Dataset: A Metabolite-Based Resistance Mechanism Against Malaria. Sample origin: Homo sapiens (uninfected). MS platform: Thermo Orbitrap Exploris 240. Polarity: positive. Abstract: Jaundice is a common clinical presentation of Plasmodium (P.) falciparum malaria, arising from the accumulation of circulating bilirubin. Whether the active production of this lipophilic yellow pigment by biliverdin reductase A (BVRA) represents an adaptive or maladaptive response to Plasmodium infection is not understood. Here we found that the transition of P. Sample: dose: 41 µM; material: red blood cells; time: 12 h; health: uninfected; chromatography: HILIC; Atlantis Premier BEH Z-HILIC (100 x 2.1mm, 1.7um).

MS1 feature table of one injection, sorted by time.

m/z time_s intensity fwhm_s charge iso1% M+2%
137.0512 162 1.3e5 7 - - -
182.0863 162 7.3e4 15 - - -
138.0426 164 5.4e5 6 1 11 -
276.1009 164 5.3e5 15 1 15 -
160.1137 164 7.9e4 10 - - -
94.0649 165 6.6e5 10 1 7 -
118.0861 165 2.4e5 42 - - -
88.0755 165 1.8e5 71 - - -
226.1006 166 3.6e5 16 1 11 -
132.1017 166 2.0e5 27 - - -
337.1325 167 4.1e5 15 - - -
123.0551 167 1.8e5 13 - - -
167.0925 169 1.4e5 22 - - -
192.1050 169 7.2e4 20 - - -
62.0429 172 7.7e4 10 - - -
195.1225 173 4.1e5 20 - - -
184.9853 173 3.0e5 12 - - -
111.0915 173 2.6e5 12 - - -
163.1228 173 9.8e4 19 - - -
172.1330 175 2.7e5 58 - - -
76.0392 175 2.6e5 26 - - -
68.4644 175 2.0e5 23 - - -
651.1447 175 1.1e5 15 1 39 32
214.1184 176 9.1e4 16 - - -
200.0850 177 4.3e5 11 1 11 6
184.9853 178 3.4e5 11 1 8 -
172.1330 178 2.5e5 4 - - -
111.0915 180 2.8e5 7 - - -
248.1413 180 2.1e5 5 - - -
293.1492 180 7.3e4 19 - - -
263.1459 180 7.2e4 9 - - -
122.0963 182 1.0e5 219 - - -
863.3151 182 7.9e4 16 - - -
878.3066 182 6.9e4 20 1 56 -
195.1225 183 4.4e5 10 - - -
114.0660 183 3.6e5 96 - - -
247.1371 183 2.1e5 12 - - -
76.0392 184 2.7e5 8 - - -
218.1310 184 1.7e5 7 - - -
285.0996 184 1.6e5 14 - - -
291.1335 184 7.1e4 13 - - -
137.0456 185 5.3e5 11 - - -
171.1490 185 3.0e5 20 - - -
276.1802 185 2.8e5 21 1 19 -
248.1413 185 2.7e5 11 - - -
245.1282 185 2.5e5 16 1 17 25
269.1257 186 2.3e5 15 1 16 -
201.1384 186 2.2e5 16 1 10 -
862.3121 186 1.5e5 14 - - -
493.2802 186 1.2e5 12 - - -
684.1631 186 7.6e4 43 - - -
61.7863 186 7.3e4 16 - - -
76.0392 187 2.9e5 11 - - -
174.1486 187 1.1e5 19 1 15 -
261.1230 187 1.0e5 14 - - -
291.1812 187 8.3e4 12 - - -
123.0551 187 2.0e5 28 - - -
68.4644 187 1.1e5 20 - - -
321.1917 187 1.0e5 16 - - -
263.1294 188 7.4e4 19 - - -
218.1310 189 3.5e5 10 - - -
184.9853 189 2.9e5 6 - - -
172.1330 189 2.6e5 19 - - -
305.1968 189 2.1e5 15 - - -
285.1206 189 1.8e5 25 - - -
247.1543 189 1.6e5 11 - - -
301.0945 189 1.1e5 21 1 23 -
360.2024 189 1.1e5 10 - - -
194.1173 190 2.2e5 13 - - -
220.1425 191 3.6e5 26 - - -
247.1369 191 1.6e5 5 - - -
84.0806 192 1.7e5 190 - - -
240.1017 192 1.4e5 19 1 19 -
218.1493 192 1.4e5 9 - - -
219.1356 193 2.0e5 23 - - -
61.0476 194 1.8e5 66 - - -
171.1490 196 3.0e5 18 - - -
85.0283 197 8.8e4 17 - - -
195.1225 198 4.4e5 21 - - -
218.1474 198 1.8e5 18 - - -
185.1282 198 1.3e5 19 1 15 -
60.0806 199 4.5e5 8 - - -
218.1453 199 4.2e5 23 - - -
194.1173 200 1.9e5 16 - - -
227.1248 200 8.5e4 10 - - -
172.1330 201 2.1e5 50 - - -
60.0806 202 4.7e5 7 - - -
708.5104 202 9.5e4 48 1 56 -
218.1329 203 2.5e5 5 - - -
61.0840 203 9.7e4 15 - - -
374.3009 203 7.8e4 20 - - -
375.3212 204 1.1e5 47 1 24 -
171.1489 206 2.8e5 4 - - -
160.1329 206 7.0e4 19 - - -
224.1641 208 8.8e4 20 1 18 -
148.1137 209 6.7e5 5 - - -
60.0807 209 2.7e5 5 - - -
279.1335 211 1.6e5 21 - - -
76.0392 213 2.5e5 10 - - -
144.9820 214 2.1e5 42 - - -
105.1038 216 4.3e5 7 1 11 -
104.1007 216 1.9e5 7 - - -
104.1128 216 1.8e5 9 - - -
147.1174 219 2.1e5 28 - - -
104.1014 220 2.0e5 13 - - -
104.0922 220 1.9e5 7 - - -
243.1829 220 1.1e5 14 - - -
104.1101 221 4.8e5 8 - - -
104.1138 221 2.0e5 10 - - -
276.1008 222 7.6e4 26 - - -
207.2064 223 1.5e5 13 - - -
81.0168 224 7.1e4 43 - - -
104.0786 224 1.1e5 10 - - -
104.1345 224 8.5e4 15 - - -
186.1485 226 2.2e5 6 - - -
130.0973 226 8.2e4 22 - - -
284.2064 228 1.4e5 42 - - -
104.1111 229 2.6e5 4 - - -
104.1230 230 7.6e4 15 - - -
214.1435 235 1.8e5 14 1 13 -
194.1173 235 1.5e5 7 - - -
237.0464 235 1.1e5 68 - - -
240.1803 235 8.6e4 54 - - -
76.0392 237 2.5e5 48 - - -
160.1282 237 8.7e4 7 - - -
198.1486 237 9.4e4 41 - - -
174.1486 239 8.7e4 31 - - -
194.1172 240 1.8e5 6 - - -
292.0959 240 9.9e4 19 - - -
281.1493 241 1.7e5 19 - - -
160.1286 241 1.2e5 8 - - -
75.0552 241 7.3e4 17 - - -
160.1387 241 7.0e4 25 - - -
132.1017 242 2.0e5 65 - - -
83.0602 243 2.6e5 78 - - -
206.1207 243 1.4e5 30 1 12 -
101.0595 244 2.6e5 34 1 10 -
61.0476 244 1.4e5 60 - - -
161.1302 244 7.3e4 32 - - -
160.1287 250 1.2e5 19 - - -
263.1388 250 1.8e5 19 1 14 -
651.1447 250 9.9e4 16 1 41 -
259.1227 250 7.1e4 26 - - -
269.0878 251 6.6e5 19 1 11 -
137.0456 251 6.6e5 15 - - -
118.0861 251 2.8e5 32 - - -
172.1330 251 2.5e5 7 - - -
228.1956 251 2.5e5 108 - - -
194.1173 251 1.9e5 12 - - -
76.0772 251 9.1e4 7 - - -
152.1180 251 7.8e4 36 - - -
77.0789 252 4.1e5 17 1 8 -
291.0697 252 2.7e5 20 1 11 -
375.3213 252 2.5e5 13 1 25 8
144.9820 252 2.4e5 114 - - -
201.9755 252 1.9e5 12 - - -
313.1252 252 1.8e5 8 1 11 -
168.0653 252 1.7e5 20 - - -
374.3009 253 3.1e5 11 1 23 -
307.0436 253 2.3e5 19 1 13 7
76.0740 253 9.4e4 6 - - -
287.1540 253 8.0e4 53 1 24 -
203.9709 254 7.4e4 13 - - -
273.1384 255 1.5e5 47 - - -
393.3386 255 1.4e5 19 - - -
160.1295 256 1.1e5 8 - - -
76.0770 262 9.3e4 6 - - -
365.1274 266 1.6e5 49 - - -
160.1296 266 8.4e4 5 - - -
184.1078 270 1.2e5 17 - - -
76.0764 270 1.1e5 5 - - -
86.0962 273 9.7e4 17 - - -
260.1237 274 1.3e5 19 - - -
195.1225 275 4.4e5 45 - - -
194.1173 275 1.8e5 12 - - -
120.0806 276 3.9e5 5 - - -
72.0807 276 1.3e5 31 - - -
184.9853 276 3.1e5 43 - - -
707.4901 279 1.0e5 60 - - -
166.0807 281 8.0e4 12 - - -
204.1260 282 5.8e5 6 - - -
246.0905 282 5.6e5 20 1 12 7
166.0889 282 1.7e5 4 - - -
195.1225 283 4.3e5 50 - - -
284.0463 283 9.4e4 16 - - -
139.1189 285 3.9e5 6 - - -
200.1280 287 3.3e5 11 - - -
167.0832 287 9.2e4 6 - - -
188.1280 288 1.6e5 34 - - -
495.3423 288 1.1e5 20 - - -
205.1198 288 3.9e5 8 - - -
303.1201 288 7.4e4 17 - - -
281.1493 289 3.5e5 17 - - -
174.0385 289 3.2e5 15 - - -
171.1490 289 2.9e5 57 - - -
212.1061 289 8.8e4 23 - - -
190.0861 289 8.1e4 16 - - -
123.0551 290 2.0e5 134 - - -
120.1018 290 1.2e5 49 - - -
103.0541 290 7.8e4 16 - - -
